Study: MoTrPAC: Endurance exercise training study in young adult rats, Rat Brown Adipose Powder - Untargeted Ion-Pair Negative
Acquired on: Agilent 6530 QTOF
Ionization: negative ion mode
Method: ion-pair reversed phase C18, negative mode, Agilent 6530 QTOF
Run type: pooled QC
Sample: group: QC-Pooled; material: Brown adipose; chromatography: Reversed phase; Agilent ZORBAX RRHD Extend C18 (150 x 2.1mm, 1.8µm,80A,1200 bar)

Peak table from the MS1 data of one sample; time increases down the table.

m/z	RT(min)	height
343.032	7.53	2.5e3
103.041	7.53	2.3e3
326.988	7.53	2.1e3
584.993	7.53	2.0e3
313.990	7.55	8.3e3
709.128	7.55	7.7e3
415.000	7.55	7.0e3
350.110	7.55	3.4e3
654.993	7.55	2.5e3
600.965	7.55	2.5e3
466.182	7.55	2.3e3
512.968	7.55	2.0e3
548.183	7.55	2.0e3
606.980	7.55	1.9e3
497.003	7.56	5.9e3
408.985	7.56	5.6e3
572.990	7.56	5.0e3
332.997	7.56	3.8e3
78.960	7.56	3.8e3
348.969	7.56	3.5e3
254.965	7.56	2.7e3
355.039	7.56	2.5e3
395.993	7.56	2.2e3
302.988	7.56	2.2e3
382.012	7.56	2.1e3
417.977	7.56	1.9e3
499.983	7.56	1.9e3
236.972	7.58	6.0e3
242.966	7.58	2.0e3
476.963	7.58	2.0e3
392.966	7.60	3.2e3
882.159	7.60	2.9e3
299.160	7.60	2.8e3
318.976	7.60	2.5e3
429.119	7.60	2.4e3
234.976	7.61	9.8e3
480.986	7.61	6.4e3
511.022	7.61	2.7e3
188.018	7.61	2.5e3
743.106	7.61	2.2e3
400.980	7.63	3.0e3
743.112	7.63	2.3e3
261.029	7.63	2.1e3
390.144	7.65	3.6e3
358.948	7.65	3.6e3
347.012	7.65	3.4e3
434.951	7.65	3.1e3
117.929	7.65	2.9e3
378.188	7.65	2.7e3
538.997	7.65	2.6e3
546.989	7.65	2.5e3
59.015	7.66	8.9e3
454.174	7.66	3.7e3
100.934	7.66	3.7e3
540.973	7.66	3.4e3
556.972	7.66	2.7e3
398.982	7.68	7.2e3
456.995	7.68	3.8e3
474.969	7.68	3.6e3
562.986	7.68	3.0e3
223.020	7.68	2.6e3
622.979	7.68	2.2e3
662.990	7.68	2.1e3
424.003	7.68	2.0e3
593.018	7.68	1.9e3
505.001	7.70	8.6e3
305.025	7.70	8.2e3
1037.933	7.70	6.9e3
306.050	7.70	6.2e3
143.992	7.70	5.1e3
580.986	7.70	4.2e3
955.972	7.70	4.0e3
469.028	7.70	3.8e3
472.146	7.70	2.5e3
1062.019	7.70	2.4e3
465.988	7.70	2.0e3
463.012	7.71	7.8e3
115.921	7.71	4.0e3
482.995	7.71	3.1e3
394.028	7.71	2.5e3
536.177	7.71	2.4e3
382.988	7.71	2.2e3
511.227	7.71	2.1e3
651.037	7.71	2.0e3
822.138	7.71	2.0e3
457.148	7.71	1.9e3
494.200	7.71	1.9e3
335.104	7.73	5.1e3
407.021	7.73	4.5e3
440.968	7.73	4.3e3
372.171	7.73	4.2e3
598.957	7.73	3.1e3
489.027	7.73	3.1e3
731.109	7.73	3.1e3
400.991	7.73	2.9e3
277.182	7.73	2.3e3
492.000	7.73	2.2e3
258.991	7.73	2.0e3
565.005	7.73	2.0e3
387.027	7.75	6.8e3
341.022	7.75	6.1e3
296.185	7.75	5.4e3
363.008	7.75	4.0e3
425.974	7.75	3.3e3
507.976	7.75	3.1e3
520.992	7.75	2.8e3
602.995	7.75	2.0e3
426.022	7.75	2.0e3
366.027	7.76	7.7e3
372.047	7.76	5.3e3
438.992	7.76	3.5e3
388.011	7.76	2.6e3
545.014	7.76	2.3e3
259.023	7.78	8.3e3
234.045	7.78	6.9e3
344.000	7.78	6.1e3
319.021	7.78	3.3e3
383.984	7.78	3.2e3
301.982	7.78	3.1e3
445.010	7.78	2.9e3
237.952	7.78	1.9e3
219.978	7.81	4.9e3
222.952	7.81	2.4e3
225.927	7.83	2.0e3
82.955	7.85	3.1e3
712.044	7.86	2.1e3
429.988	7.88	8.9e3
583.058	7.88	8.7e3
438.970	7.88	6.0e3
471.039	7.88	4.3e3
528.018	7.88	3.0e3
547.025	7.88	2.9e3
696.082	7.88	2.8e3
524.983	7.88	2.8e3
465.024	7.88	2.8e3
483.993	7.88	2.4e3
768.973	7.88	2.3e3
545.991	7.88	2.3e3
929.078	7.88	2.3e3
525.042	7.88	1.9e3
443.941	7.88	1.9e3
511.992	7.88	1.9e3
427.014	7.90	9.3e3
386.025	7.90	8.1e3
423.970	7.90	8.0e3
503.000	7.90	6.3e3
691.031	7.90	5.2e3
1100.039	7.90	4.2e3
1094.023	7.90	4.2e3
481.018	7.90	4.1e3
280.023	7.90	4.0e3
553.048	7.90	4.0e3
302.003	7.90	3.8e3
685.016	7.90	3.6e3
769.991	7.90	3.6e3
767.020	7.90	3.4e3
839.003	7.90	3.4e3
1086.153	7.90	3.3e3
690.063	7.90	3.3e3
509.017	7.90	2.8e3
442.985	7.90	2.6e3
1116.009	7.90	2.5e3
789.004	7.90	2.4e3
706.994	7.90	2.2e3
520.973	7.90	2.2e3
484.993	7.90	2.1e3
1012.057	7.90	2.1e3
492.984	7.91	7.7e3
1009.049	7.91	7.1e3
486.967	7.91	7.1e3
748.007	7.91	6.9e3
762.117	7.91	4.8e3
78.960	7.91	4.5e3
441.945	7.91	4.2e3
1031.030	7.91	3.8e3
505.976	7.91	3.7e3
745.032	7.91	3.4e3
211.002	7.91	3.2e3
508.950	7.91	3.0e3
832.985	7.91	2.7e3
842.056	7.91	2.4e3
661.082	7.91	2.2e3
577.961	7.95	2.9e3
571.946	7.95	2.0e3
1019.051	8.00	5.6e3
1056.040	8.00	3.7e3
708.020	8.00	3.6e3
1041.033	8.00	3.2e3
450.993	8.00	2.2e3
130.936	8.00	2.1e3
1063.013	8.00	2.1e3
143.981	8.00	2.0e3
979.948	8.01	9.8e3
368.996	8.01	6.5e3
1034.061	8.01	5.6e3
801.991	8.01	4.0e3
516.959	8.01	2.6e3
453.968	8.01	2.3e3
607.027	8.01	2.2e3
78.954	8.01	2.0e3
